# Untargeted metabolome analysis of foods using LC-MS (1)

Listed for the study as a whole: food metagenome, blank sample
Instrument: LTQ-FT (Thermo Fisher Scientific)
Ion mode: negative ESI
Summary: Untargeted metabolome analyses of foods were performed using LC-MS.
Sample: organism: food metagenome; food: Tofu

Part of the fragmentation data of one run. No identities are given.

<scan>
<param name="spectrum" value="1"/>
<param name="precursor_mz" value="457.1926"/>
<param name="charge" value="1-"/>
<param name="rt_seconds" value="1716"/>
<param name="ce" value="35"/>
<mass>411.2276 439.2983 289.1799 420.8912 288.0148 295.0300</mass>
<I>100 2 2 1 1 1</I>
</scan>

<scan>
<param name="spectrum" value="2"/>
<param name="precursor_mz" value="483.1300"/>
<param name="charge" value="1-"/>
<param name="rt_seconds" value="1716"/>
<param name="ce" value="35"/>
<mass>303.1461 241.0469 285.0212 239.0851 259.1146 436.8902 186.9515 465.2848 144.1292 197.1653 169.9396 187.9289</mass>
<I>100 30 19 10 7 4 4 2 2 2 2 1</I>
</scan>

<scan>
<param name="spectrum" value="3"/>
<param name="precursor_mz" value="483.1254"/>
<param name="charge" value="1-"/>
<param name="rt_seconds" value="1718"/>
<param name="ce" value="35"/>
<mass>303.1030 241.0903 285.0422 259.0682 239.1194 465.1541 170.9907 187.0069 215.0306 187.9470 143.8780 196.9694 454.8459</mass>
<I>100 49 24 11 5 5 3 3 2 2 2 1 1</I>
</scan>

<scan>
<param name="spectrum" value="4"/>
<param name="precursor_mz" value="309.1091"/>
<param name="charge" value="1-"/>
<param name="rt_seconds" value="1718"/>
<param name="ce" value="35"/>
<mass>128.0366 291.0568 180.1719 289.1362 273.1011 167.1091</mass>
<I>100 95 4 2 2 1</I>
</scan>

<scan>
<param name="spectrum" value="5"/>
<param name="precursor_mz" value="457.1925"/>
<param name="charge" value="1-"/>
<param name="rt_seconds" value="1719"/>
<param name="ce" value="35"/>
<mass>411.2531 439.2881 421.1971 320.3348 324.0898</mass>
<I>100 5 2 2 2</I>
</scan>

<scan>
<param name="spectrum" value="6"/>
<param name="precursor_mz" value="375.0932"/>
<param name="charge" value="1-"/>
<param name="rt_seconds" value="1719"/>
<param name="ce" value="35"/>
<mass>329.0580 357.3409 331.0067 330.0758 272.0486 339.0271 332.9175 292.8902 313.1259 259.3193 279.2682 202.9743 326.1767 253.0144 341.2650 267.2161 243.0994 257.8906 283.1392 274.9010 165.0285 272.8617</mass>
<I>100 15 14 10 9 7 6 6 6 5 5 4 4 3 3 3 3 3 3 2 2 2</I>
</scan>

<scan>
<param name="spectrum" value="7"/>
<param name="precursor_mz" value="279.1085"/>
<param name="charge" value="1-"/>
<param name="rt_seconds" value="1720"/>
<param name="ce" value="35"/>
<mass>116.8880 233.0688 100.8930 235.2314 159.0994 173.2125 107.0775 262.0153 178.9037 89.0456 112.9483 261.1230 213.0721 207.0095 119.0768 210.9325 224.8733 86.8770 127.0562 160.9691 242.9700 125.1085</mass>
<I>100 14 12 10 9 8 8 7 7 6 6 4 4 4 3 3 2 2 2 2 2 2</I>
</scan>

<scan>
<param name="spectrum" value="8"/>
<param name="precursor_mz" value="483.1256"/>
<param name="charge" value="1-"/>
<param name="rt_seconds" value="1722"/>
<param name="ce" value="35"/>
<mass>303.0993 241.0433 285.1544 259.2081 197.0810 239.2293 465.0312 171.1164 187.0327 187.9768 144.1374 170.1724</mass>
<I>100 55 18 10 5 5 3 2 2 2 2 1</I>
</scan>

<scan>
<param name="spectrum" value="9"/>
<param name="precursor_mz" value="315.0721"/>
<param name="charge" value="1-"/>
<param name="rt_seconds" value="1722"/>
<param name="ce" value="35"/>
<mass>153.0304 151.9526 164.9558 109.0347 225.1474 162.9638 151.1138 207.0449 237.2229 181.0335 183.9149 195.0603 179.0085 296.9218 107.9835 300.0908 177.1085 269.1040 123.0081 216.9650 193.0042 135.1369</mass>
<I>100 25 13 12 9 7 5 5 4 4 4 4 4 3 3 3 3 2 2 2 1 1</I>
</scan>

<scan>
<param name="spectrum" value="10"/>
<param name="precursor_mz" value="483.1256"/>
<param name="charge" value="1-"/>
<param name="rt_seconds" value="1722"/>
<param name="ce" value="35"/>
<mass>303.0843 304.2203 241.0625 242.1585 285.1709 286.0554 259.0940 239.0952 260.2192 169.9152 171.0952 438.0609 466.1638 197.0254 187.1013 447.9513 198.1242 179.0440 215.2231 439.8944 172.0511 411.9039</mass>
<I>100 71 52 42 19 15 12 8 5 3 3 3 3 3 2 2 2 2 2 2 2 2</I>
</scan>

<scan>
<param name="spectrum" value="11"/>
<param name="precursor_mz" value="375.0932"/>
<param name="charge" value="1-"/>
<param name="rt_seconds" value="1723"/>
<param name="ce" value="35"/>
<mass>329.1371 356.8612 279.0937 330.9127 313.1715 288.1188 299.0352 340.0219 315.1498 228.9569 347.2100 345.0998 251.0746 341.1990 167.1468 237.1335 242.0861 337.1481 230.9630</mass>
<I>100 33 11 6 4 4 3 3 3 3 3 3 2 2 2 2 1 1 1</I>
</scan>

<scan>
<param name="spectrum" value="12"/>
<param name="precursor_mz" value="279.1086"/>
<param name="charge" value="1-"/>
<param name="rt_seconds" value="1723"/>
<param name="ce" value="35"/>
<mass>116.8721 233.0809 235.0225 261.1105 158.8800 88.9636 107.0638 172.9984 113.0197 218.1579 101.0978 261.9041 161.0785 236.2498 178.9047 171.1866 124.9516 189.0275 127.1515 207.0665 114.0525 128.9465</mass>
<I>100 21 17 17 16 16 10 9 8 7 6 6 5 5 5 4 4 4 4 3 3 3</I>
</scan>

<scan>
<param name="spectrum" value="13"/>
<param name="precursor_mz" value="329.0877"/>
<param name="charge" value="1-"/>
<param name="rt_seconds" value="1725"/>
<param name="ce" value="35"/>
<mass>166.9919 152.0033 283.0263 191.0117 311.1081 209.0659</mass>
<I>100 3 2 2 2 1</I>
</scan>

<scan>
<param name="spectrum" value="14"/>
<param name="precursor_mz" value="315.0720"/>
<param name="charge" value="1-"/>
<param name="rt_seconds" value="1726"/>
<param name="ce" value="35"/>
<mass>153.0349 151.9537 165.0144 163.0004 108.9487 195.0501 225.0942 107.9686 181.1625 184.1071 179.0546 218.8431 207.1055 296.9974 177.0134 270.9637 280.9753 298.1582 269.0305 134.9908 279.2564 122.8887</mass>
<I>100 29 11 10 8 6 5 5 4 4 3 3 2 2 2 2 1 1 1 1 1 1</I>
</scan>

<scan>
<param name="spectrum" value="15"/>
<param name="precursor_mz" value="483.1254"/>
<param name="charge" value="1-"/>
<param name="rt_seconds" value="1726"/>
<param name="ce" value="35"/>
<mass>304.2457 303.2005 242.0518 241.2406 285.9248 195.9683 285.1027 239.1808 260.2463 214.1562 214.8556</mass>
<I>100 52 32 31 12 11 10 6 5 3 2</I>
</scan>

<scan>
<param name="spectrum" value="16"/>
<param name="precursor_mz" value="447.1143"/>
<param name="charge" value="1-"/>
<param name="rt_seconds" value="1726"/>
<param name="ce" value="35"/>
<mass>315.0146 162.9706 403.1629 271.0315 152.1008 383.1019 225.2049 429.0499 207.1364 411.0902 151.0390 401.0984 430.0408 153.0756 134.0285 161.0846 235.1356 142.9657 331.0644 217.2146 219.0716 416.9984</mass>
<I>100 52 41 26 23 18 18 17 17 16 16 15 14 14 11 11 11 11 10 9 9 9</I>
</scan>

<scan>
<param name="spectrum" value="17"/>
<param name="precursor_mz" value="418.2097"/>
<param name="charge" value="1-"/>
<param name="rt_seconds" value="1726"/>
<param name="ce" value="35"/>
<mass>400.2838 388.3275 203.0517 214.1386 344.2125 196.2359 356.4099 289.2007 380.1137 159.1483 371.9837 389.6542 153.1361 330.2209 154.9481 305.2134 271.1158 382.2087 220.1524 331.3272 249.1038 184.0457</mass>
<I>100 100 89 20 15 13 12 11 5 5 4 4 3 3 3 3 2 2 2 2 2 1</I>
</scan>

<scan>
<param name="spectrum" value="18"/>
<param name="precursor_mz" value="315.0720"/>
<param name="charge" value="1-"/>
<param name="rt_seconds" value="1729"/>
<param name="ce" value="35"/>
<mass>152.9795 151.9444 165.0143 163.0308 108.9393 225.1746 151.0366 107.8762 181.0270 194.9696 206.8741 179.0320 297.0314 237.0931 120.9739 122.9784 270.9030 219.0074 176.9267 135.0585 193.1427</mass>
<I>100 30 15 11 7 7 6 6 4 4 4 3 3 3 2 2 2 2 1 1 1</I>
</scan>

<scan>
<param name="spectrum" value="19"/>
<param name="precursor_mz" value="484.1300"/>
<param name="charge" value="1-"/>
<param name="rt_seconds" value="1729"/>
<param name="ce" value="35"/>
<mass>303.0784 304.1143 242.0568 241.0624 285.0095 286.1247 259.2978 260.1888 187.0778 171.0743 239.1077 197.0967 465.0941 466.1680 198.1376 189.1048 188.0465 369.1955 144.0559 180.1072 172.0728 215.0842</mass>
<I>100 80 45 41 26 18 9 9 4 4 4 4 3 2 2 2 2 1 1 1 1 1</I>
</scan>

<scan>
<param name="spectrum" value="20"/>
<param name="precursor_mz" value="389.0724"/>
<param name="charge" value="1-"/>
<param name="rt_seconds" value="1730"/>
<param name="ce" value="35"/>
<mass>191.0108 192.0599 371.9871 371.0769 128.9932 312.1684 148.0034 356.2530 210.1246 146.9747 198.2372 234.9778 209.1381 174.1567 354.1206 342.3775 343.9747 128.0440 173.0639 205.1602 272.2471 214.0426</mass>
<I>100 60 28 12 11 11 7 7 5 4 4 4 3 3 3 3 3 2 2 2 2 2</I>
</scan>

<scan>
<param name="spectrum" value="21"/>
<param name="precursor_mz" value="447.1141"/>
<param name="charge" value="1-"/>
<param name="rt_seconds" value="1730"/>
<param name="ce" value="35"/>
<mass>315.0835 271.2175 152.0280 163.1020 401.1243 403.0406 177.0564 179.0001 429.0993 351.2293 297.1652 207.0758 151.1081 219.2701 411.1671 357.1102 253.2378 375.4445 320.0687 316.1422 219.9170 221.1489</mass>
<I>100 44 37 29 29 29 28 24 20 18 17 16 15 10 10 10 8 8 8 7 7 7</I>
</scan>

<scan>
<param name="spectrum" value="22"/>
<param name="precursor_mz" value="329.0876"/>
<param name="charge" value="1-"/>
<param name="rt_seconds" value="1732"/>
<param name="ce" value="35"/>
<mass>166.9734 151.9831 311.0245 191.0522 209.1313 283.0136</mass>
<I>100 3 3 3 1 1</I>
</scan>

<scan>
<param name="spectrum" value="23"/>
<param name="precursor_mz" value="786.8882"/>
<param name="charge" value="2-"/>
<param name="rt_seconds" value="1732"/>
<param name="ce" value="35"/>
<mass>765.1492 756.1445 771.9813 772.6092 750.2097 778.1815 763.1783 769.1723 747.2982 1255.7811 713.6723 757.3991 705.4399 816.1420 664.9973 692.1387 741.5559 740.8986 727.5663 256.0699 699.1987 1256.7943</mass>
<I>100 49 18 15 13 13 10 8 6 6 5 5 5 4 4 3 3 3 3 2 2 2</I>
</scan>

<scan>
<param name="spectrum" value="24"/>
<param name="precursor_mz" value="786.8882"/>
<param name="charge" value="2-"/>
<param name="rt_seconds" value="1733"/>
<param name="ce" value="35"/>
<mass>765.1447 772.1475 756.2604 778.0938 766.1071 757.0762 636.8184 750.6701 713.5038 1255.6097 763.2016 816.5514 720.5776 768.8758 691.7761 1256.6420 747.1972 628.6141 769.5301 750.0226 773.0561 742.3495</mass>
<I>100 41 35 16 10 10 10 10 6 6 6 5 5 4 4 4 4 4 3 3 3 3</I>
</scan>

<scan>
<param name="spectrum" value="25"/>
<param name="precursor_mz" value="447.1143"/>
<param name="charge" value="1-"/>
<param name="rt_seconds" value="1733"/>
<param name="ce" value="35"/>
<mass>315.2098 429.1132 152.0806 163.0133 207.0867 271.0139 161.1832 177.0503 403.2690 316.3487 193.1127 401.1523 179.1128 323.1512 219.0800 152.9030 387.2651 351.3997 263.2528 412.2998 389.1525 186.9344</mass>
<I>100 48 46 45 35 31 30 27 21 18 17 17 16 14 13 13 12 11 10 10 10 9</I>
</scan>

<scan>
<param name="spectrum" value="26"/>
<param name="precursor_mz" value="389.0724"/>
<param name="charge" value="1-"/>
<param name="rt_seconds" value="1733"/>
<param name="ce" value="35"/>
<mass>191.0118 192.0964 372.2138 345.9889 345.1741 146.9490 371.3203 284.9440 129.9673 147.8961 292.9356 354.1245 209.1108 359.2281 173.0557 342.1276 347.1006 343.8174 356.1933 222.1850 223.9276 223.1600</mass>
<I>100 63 44 17 13 11 11 10 8 8 8 6 6 5 5 5 5 4 4 3 3 3</I>
</scan>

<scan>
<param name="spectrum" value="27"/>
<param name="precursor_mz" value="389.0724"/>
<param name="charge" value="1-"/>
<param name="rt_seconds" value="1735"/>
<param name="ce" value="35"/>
<mass>191.0071 371.1492 173.0336 147.0810 208.9861 197.1034 128.9911 343.0343 352.9474 315.1673 344.2130</mass>
<I>100 24 9 5 4 4 3 2 2 2 1</I>
</scan>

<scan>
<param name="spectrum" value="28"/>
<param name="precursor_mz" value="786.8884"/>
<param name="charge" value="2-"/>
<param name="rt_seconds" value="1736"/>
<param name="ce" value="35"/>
<mass>765.1072 756.2075 772.1476 778.1396 769.0333 750.1484 1255.7909 747.0620 741.0881 713.4745 816.4997 733.5177 700.9374 757.5767 605.5076 763.0052 768.1310 734.1859 1256.8209 560.9003 739.4288 946.6714</mass>
<I>100 53 48 43 20 16 11 11 10 8 8 7 7 5 5 5 5 5 5 5 4 4</I>
</scan>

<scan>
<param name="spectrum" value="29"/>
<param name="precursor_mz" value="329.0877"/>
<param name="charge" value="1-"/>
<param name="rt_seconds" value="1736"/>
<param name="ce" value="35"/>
<mass>168.9904 124.8555 166.9473 313.0956 287.0179 310.8889 234.9381 284.9932 269.0774</mass>
<I>100 4 3 3 2 2 1 1 1</I>
</scan>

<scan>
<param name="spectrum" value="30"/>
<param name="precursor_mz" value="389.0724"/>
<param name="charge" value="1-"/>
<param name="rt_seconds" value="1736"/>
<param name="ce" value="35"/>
<mass>191.0286 372.0495 192.0378 147.9431 147.0503 128.9993 355.3756 174.0689 209.1517 353.9557 352.1766 294.0656 173.1651 344.1283 312.0666 198.1525 285.7645 308.9874 130.0804 239.9038 245.9997 274.2728</mass>
<I>100 60 42 11 9 8 6 6 5 5 4 4 4 3 3 3 3 3 3 2 2 2</I>
</scan>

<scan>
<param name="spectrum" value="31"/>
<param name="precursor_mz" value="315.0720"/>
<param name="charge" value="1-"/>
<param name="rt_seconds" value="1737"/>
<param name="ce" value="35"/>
<mass>153.0584 154.0621 152.0192 196.0745 107.8990 280.0898 165.0456 165.9361 297.9994 226.1658 179.0259 219.9999 195.1584 208.1362 109.0262 163.0201 272.2350 299.0475 135.9362 186.9343 201.2060 194.0019</mass>
<I>100 31 28 7 6 6 6 5 5 5 5 4 4 4 4 4 4 3 3 2 2 2</I>
</scan>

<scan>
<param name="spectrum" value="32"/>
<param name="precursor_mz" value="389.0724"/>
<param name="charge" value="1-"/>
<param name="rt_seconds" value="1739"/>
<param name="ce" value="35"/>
<mass>190.9725 371.1728 147.0522 172.9302 209.0020 128.9089 343.1263 315.2344 265.1288 327.0485 353.0106</mass>
<I>100 33 8 6 5 5 3 2 2 1 1</I>
</scan>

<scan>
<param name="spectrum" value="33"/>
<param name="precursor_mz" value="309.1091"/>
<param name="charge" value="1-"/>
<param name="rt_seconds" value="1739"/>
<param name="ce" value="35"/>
<mass>291.2103 128.0416 263.0577 180.1599 264.8734 273.1865 167.0444 247.1744 217.0560</mass>
<I>100 95 7 3 3 2 1 1 1</I>
</scan>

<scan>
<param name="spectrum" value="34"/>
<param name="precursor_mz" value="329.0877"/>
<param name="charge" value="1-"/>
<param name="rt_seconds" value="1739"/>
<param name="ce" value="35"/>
<mass>168.9740 313.1488 285.2186 124.9292 167.0413 287.2372 206.9796 269.1009</mass>
<I>100 4 4 2 2 2 1 1</I>
</scan>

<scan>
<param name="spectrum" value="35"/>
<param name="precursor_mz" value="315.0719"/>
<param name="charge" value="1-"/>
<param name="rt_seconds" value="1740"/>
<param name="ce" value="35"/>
<mass>152.8927 154.0089 151.9963 165.0379 108.8814 164.1476 151.1749 298.2137 109.9338 163.0638 226.0699 181.0617 207.2198 121.9989 272.3172 193.0201 208.0497 166.0642 182.1127 244.0306 279.9556 270.0351</mass>
<I>100 32 30 12 12 8 8 7 7 6 6 4 4 4 3 3 3 3 3 3 2 2</I>
</scan>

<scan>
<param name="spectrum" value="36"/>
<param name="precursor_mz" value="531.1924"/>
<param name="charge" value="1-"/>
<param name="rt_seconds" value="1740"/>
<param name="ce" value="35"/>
<mass>485.1403 341.1646 484.4852 441.2683 487.1850 493.0822 447.2126 502.9687 513.0695 494.8722 512.2394 500.3546 427.3594 476.1004 521.8502 295.3110 247.2247 245.0569 496.5272 168.8578 309.2432</mass>
<I>100 37 27 9 8 7 6 4 4 3 3 3 3 2 2 2 2 2 1 1 1</I>
</scan>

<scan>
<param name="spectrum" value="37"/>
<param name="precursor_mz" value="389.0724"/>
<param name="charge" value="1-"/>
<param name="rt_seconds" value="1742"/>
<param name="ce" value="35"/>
<mass>191.0321 371.1685 147.0276 172.9517 129.0457 208.9937 342.9844 315.2341 197.1175 373.1548</mass>
<I>100 29 7 5 4 4 3 2 1 1</I>
</scan>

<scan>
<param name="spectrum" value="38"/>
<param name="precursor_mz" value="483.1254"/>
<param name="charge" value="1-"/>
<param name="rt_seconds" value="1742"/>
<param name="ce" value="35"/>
<mass>303.1859 241.0902 285.0637 259.1555 144.0245 238.0783 197.0673 239.1292 170.9482 186.9524 464.8817 188.0053 178.9670 169.8441 465.6879 351.1940 415.0926</mass>
<I>100 49 19 11 5 4 3 3 3 3 3 2 2 1 1 1 1</I>
</scan>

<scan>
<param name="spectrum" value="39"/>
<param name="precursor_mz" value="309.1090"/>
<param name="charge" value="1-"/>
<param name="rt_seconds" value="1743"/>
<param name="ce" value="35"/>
<mass>127.9531 291.1313 179.8819 273.1185 263.0883 216.9699 209.0897</mass>
<I>100 98 5 3 3 1 1</I>
</scan>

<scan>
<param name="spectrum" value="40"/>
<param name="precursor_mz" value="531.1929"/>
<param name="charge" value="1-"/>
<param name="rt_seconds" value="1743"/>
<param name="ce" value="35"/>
<mass>485.0236 341.1657 441.2874 507.8586 447.2673 513.0606 487.2305 454.6880 216.9855 464.5292 512.3519 390.7536 362.9412 513.9742 381.0512 433.3087 428.4800 434.9189 233.2881 375.0580</mass>
<I>100 33 6 6 6 5 4 4 3 3 3 2 2 2 2 1 1 1 1 1</I>
</scan>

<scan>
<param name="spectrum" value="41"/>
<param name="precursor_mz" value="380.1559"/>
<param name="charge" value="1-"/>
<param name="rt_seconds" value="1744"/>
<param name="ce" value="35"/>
<mass>308.1650 362.2599 146.0998 290.2343 143.1515 334.2889 199.9152 363.1958 344.0258 336.1189 320.1821 161.1319 277.9698 129.0983 155.0726 294.1543 179.0519</mass>
<I>100 56 36 5 3 2 2 2 2 1 1 1 1 1 1 1 1</I>
</scan>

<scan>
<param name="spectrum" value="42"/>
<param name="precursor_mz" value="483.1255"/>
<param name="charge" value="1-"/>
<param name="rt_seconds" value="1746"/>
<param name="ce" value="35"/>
<mass>303.0841 241.1334 285.1389 465.1801 239.1030 259.1033 437.0795 238.0591 197.1357 447.2754 187.1720 339.3414 438.7899 309.1221 421.5072 321.1094 465.9406 381.2094 446.3674 336.9252</mass>
<I>100 44 16 12 12 11 7 7 4 3 2 2 2 1 1 1 1 1 1 1</I>
</scan>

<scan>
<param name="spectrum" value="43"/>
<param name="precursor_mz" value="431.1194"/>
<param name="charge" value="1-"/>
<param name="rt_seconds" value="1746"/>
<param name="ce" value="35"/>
<mass>136.9688 299.1657 386.9496 413.1476 293.1567 385.3575 179.0319 269.1419 161.0788 311.0364 369.1864 412.1209 191.1147 257.3134 267.3033 337.0488 341.1399 143.0489 284.3472 401.4115 156.9235 315.1757</mass>
<I>100 20 11 8 8 8 8 6 5 4 3 3 2 2 2 2 1 1 1 1 1 1</I>
</scan>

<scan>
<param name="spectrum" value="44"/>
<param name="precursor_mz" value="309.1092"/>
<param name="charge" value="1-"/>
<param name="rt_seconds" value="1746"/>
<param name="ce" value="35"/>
<mass>127.9520 291.2397 262.9893 265.1081 167.0437 273.1393 251.0510 245.2722 160.8866</mass>
<I>100 84 6 4 3 3 1 1 1</I>
</scan>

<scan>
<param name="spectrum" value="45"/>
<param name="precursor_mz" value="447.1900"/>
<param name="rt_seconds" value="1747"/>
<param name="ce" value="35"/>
<mass>315.1723 323.0812 161.0294 163.1326 178.9890 401.1271 271.2056 151.9218 429.3142 206.9588 297.1311 150.8684 176.9715 219.1123 428.4130 302.9194 263.2039 403.3100 152.8656 417.8727 316.1354 164.1086</mass>
<I>100 70 41 39 38 35 24 23 21 21 20 18 17 17 14 10 10 10 10 8 7 7</I>
</scan>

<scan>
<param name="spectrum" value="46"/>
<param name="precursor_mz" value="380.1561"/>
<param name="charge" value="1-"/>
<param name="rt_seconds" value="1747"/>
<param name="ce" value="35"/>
<mass>308.1803 362.1648 146.0750 335.3933 217.2024 290.1991 261.2884 143.1165 246.2357 334.3512 341.9547 182.1506 119.0132 318.3174 289.0313 363.0356 336.1190 267.3136 293.8943 161.1302 323.0427 284.2918</mass>
<I>100 33 21 7 5 5 4 3 3 3 3 3 3 3 2 2 2 2 2 1 1 1</I>
</scan>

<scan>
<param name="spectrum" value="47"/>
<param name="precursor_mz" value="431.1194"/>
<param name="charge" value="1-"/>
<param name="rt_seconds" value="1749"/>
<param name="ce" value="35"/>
<mass>136.9149 299.0310 179.0562 387.2373 311.1774 293.1601 191.0152 413.1245 281.0672 385.3215 339.3771 395.0761 386.3643 326.1041 268.1653 343.1716 205.2059</mass>
<I>100 21 17 13 11 6 4 3 3 2 2 2 2 1 1 1 1</I>
</scan>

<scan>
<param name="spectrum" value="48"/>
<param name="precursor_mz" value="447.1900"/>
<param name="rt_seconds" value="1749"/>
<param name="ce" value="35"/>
<mass>315.2122 323.1134 151.9764 401.2819 163.0058 161.0379 429.2490 179.0300 271.1118 403.2999 151.0165 428.1442 177.0572 297.1812 208.0793 219.0490 253.2141 187.0363 404.2360 207.1151 137.0578 430.2730</mass>
<I>100 58 47 46 42 40 39 33 32 28 22 21 19 18 15 14 12 11 10 9 9 9</I>
</scan>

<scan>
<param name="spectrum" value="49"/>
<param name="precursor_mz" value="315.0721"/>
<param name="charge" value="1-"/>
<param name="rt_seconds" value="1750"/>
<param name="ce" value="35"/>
<mass>152.9419 152.0810 135.0602 165.0653 108.9872 195.1072 225.1580 150.9190 297.1465 108.0286 162.9029 120.9822 176.9202 273.0322 272.0757 269.9452 271.0544 231.0591 269.2398 179.0607 280.1824 237.0374</mass>
<I>100 40 19 16 8 5 5 5 5 4 3 3 3 3 3 2 2 2 2 2 2 2</I>
</scan>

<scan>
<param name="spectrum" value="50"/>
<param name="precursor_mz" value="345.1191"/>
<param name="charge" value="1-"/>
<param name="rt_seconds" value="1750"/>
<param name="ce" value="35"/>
<mass>298.9816 183.0387 315.1299 327.9103 257.1254 136.8992 326.9673 301.6729 161.1454 250.9741 309.2092 273.2835 259.2089 225.1410 284.1098 253.1823 197.0421 300.6922 251.9591 275.0689 250.1132 287.1468</mass>
<I>100 42 22 15 13 11 10 8 8 7 6 4 4 4 4 4 3 3 3 2 2 2</I>
</scan>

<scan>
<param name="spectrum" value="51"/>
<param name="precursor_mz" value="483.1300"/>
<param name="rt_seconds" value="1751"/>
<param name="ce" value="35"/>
<mass>303.1147 241.1700 238.9963 285.0797 465.2755 437.2681 436.3768 258.9176 160.9705 272.9799 170.9286 419.3384 380.8726 197.0205 447.1251 439.1181 415.2839 440.3235 315.9945 167.0870 252.0316 262.0101</mass>
<I>100 52 50 25 13 7 4 4 3 3 3 3 2 2 2 2 2 2 2 2 2 1</I>
</scan>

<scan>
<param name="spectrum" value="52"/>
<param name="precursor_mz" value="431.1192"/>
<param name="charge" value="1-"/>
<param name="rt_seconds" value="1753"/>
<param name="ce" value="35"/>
<mass>137.0127 299.1423 179.0230 293.0434 311.1593 413.1462 387.3666 281.0438 191.1357 268.8402 150.9792 209.0643 369.3624</mass>
<I>100 24 9 6 5 4 3 3 3 2 2 1 1</I>
</scan>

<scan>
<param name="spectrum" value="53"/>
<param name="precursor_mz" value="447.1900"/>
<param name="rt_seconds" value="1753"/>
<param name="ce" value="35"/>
<mass>178.8660</mass>
<I>100</I>
</scan>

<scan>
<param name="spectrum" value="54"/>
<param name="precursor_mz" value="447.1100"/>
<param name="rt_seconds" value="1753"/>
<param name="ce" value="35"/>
<mass>401.0705 315.0833 162.8985 271.1749 179.0042 323.0841 160.9972 151.9848 429.1485 207.1253 402.8824 428.2475 176.9328 151.0398 297.3087 141.1087 252.9739 237.1042 134.0346 390.8788 175.2261 193.0801</mass>
<I>100 87 51 46 42 42 39 38 35 34 30 29 26 20 8 8 7 7 6 6 6 6</I>
</scan>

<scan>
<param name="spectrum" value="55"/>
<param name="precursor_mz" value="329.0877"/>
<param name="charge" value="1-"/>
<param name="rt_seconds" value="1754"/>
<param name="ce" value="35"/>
<mass>166.9914 191.0634 209.0661 311.0659 151.9197 283.0533 123.0356 285.1149 128.8809 173.1065</mass>
<I>100 21 8 7 3 3 2 2 1 1</I>
</scan>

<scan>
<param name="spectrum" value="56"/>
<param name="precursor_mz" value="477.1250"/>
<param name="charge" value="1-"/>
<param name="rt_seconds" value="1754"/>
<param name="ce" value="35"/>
<mass>431.3138 458.8765 433.9208 344.0720 403.3422 439.0451 330.9447 175.1129 456.1829 441.3442 433.0331 206.1197 219.0480 315.1400 173.0658 387.2722 347.1324 360.8181 413.1538 303.3430 151.9568 383.4352</mass>
<I>100 42 13 13 11 10 9 8 8 7 7 6 6 6 5 5 5 5 5 4 4 4</I>
</scan>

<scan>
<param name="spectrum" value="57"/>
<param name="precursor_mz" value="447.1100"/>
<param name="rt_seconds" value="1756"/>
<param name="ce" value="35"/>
<mass>401.2231 315.1862 179.0577 152.0512 207.1275 271.1302 402.9499 162.9852 323.1391 297.2954 429.2257 177.1017 161.0924 152.9551 151.1432 143.1043 219.0926 236.9495 428.1931 225.2490 191.0816 187.0788</mass>
<I>100 91 63 58 44 39 37 34 30 29 28 26 25 24 21 10 10 10 8 8 7 6</I>
</scan>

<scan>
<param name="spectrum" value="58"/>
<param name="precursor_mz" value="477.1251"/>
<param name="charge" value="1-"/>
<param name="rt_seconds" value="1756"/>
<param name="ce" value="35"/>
<mass>431.2317 458.7126 432.9612 419.2310 430.3612 409.2384 415.2656 444.2026 152.9854 249.1406 205.8256 403.1980 385.0557 345.1422 383.1796 394.0771 379.3636 252.9469 359.1974 320.1479 453.2740 392.0957</mass>
<I>100 29 19 10 9 7 6 6 6 6 5 5 5 5 5 5 5 4 4 3 3 3</I>
</scan>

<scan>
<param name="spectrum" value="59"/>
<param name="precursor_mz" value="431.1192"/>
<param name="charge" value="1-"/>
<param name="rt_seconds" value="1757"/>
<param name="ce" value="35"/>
<mass>136.9600 299.0616 137.9538 299.9870 312.3157 414.1057 288.2369 388.3523 246.1807 394.1217 191.2010 179.1134 305.0886 303.2452 294.0786 151.0818 395.9653 180.0468 284.0695 386.3180 192.0791 346.8871</mass>
<I>100 32 25 12 11 10 9 7 6 5 5 5 5 4 3 3 3 3 3 3 2 2</I>
</scan>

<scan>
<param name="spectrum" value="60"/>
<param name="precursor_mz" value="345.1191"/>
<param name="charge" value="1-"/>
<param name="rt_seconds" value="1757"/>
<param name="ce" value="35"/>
<mass>299.0734 183.0297 300.9030 137.1626 248.8328 326.9262 309.2151 109.0959 167.8206 328.0932 285.2384 253.1267 230.2314 237.8677 214.0775 215.9468 170.0400 255.1412 300.1511 315.1398 207.1306 257.0540</mass>
<I>100 80 28 23 18 14 11 9 8 8 7 7 6 5 5 5 4 4 3 3 3 3</I>
</scan>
